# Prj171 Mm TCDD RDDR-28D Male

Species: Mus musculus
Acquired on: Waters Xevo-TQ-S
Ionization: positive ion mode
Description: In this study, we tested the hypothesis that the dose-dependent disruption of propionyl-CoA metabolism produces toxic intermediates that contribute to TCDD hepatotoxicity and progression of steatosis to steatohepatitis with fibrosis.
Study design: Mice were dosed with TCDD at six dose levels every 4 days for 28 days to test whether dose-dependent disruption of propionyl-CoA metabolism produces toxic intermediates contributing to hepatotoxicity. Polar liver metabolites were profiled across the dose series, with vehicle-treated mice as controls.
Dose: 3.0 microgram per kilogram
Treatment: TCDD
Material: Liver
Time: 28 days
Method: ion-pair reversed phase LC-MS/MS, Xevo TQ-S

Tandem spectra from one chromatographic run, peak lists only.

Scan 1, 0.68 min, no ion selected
#mz	rel. int. %
150.1000	100
194.0000	72

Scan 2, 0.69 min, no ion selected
#mz	rel. int. %
150.1000	92
156.1000	28
194.0000	100

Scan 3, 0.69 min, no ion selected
#mz	rel. int. %
150.1000	100
156.1000	19
194.0000	94

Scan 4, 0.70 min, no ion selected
#mz	rel. int. %
150.1000	74
156.1000	3
194.0000	100

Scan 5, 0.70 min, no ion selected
#mz	rel. int. %
150.1000	58
194.0000	100

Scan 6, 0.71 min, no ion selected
#mz	rel. int. %
150.1000	100
156.1000	20
194.0000	62

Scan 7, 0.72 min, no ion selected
#mz	rel. int. %
150.1000	100
194.0000	90

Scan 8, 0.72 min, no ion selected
#mz	rel. int. %
150.1000	94
156.1000	15
194.0000	100

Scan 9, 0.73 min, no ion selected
#mz	rel. int. %
150.1000	66
156.1000	6
194.0000	100

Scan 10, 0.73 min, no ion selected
#mz	rel. int. %
150.1000	34
156.1000	2
194.0000	100

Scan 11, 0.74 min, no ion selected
#mz	rel. int. %
150.1000	26
194.0000	100

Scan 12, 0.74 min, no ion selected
#mz	rel. int. %
150.1000	25
194.0000	100
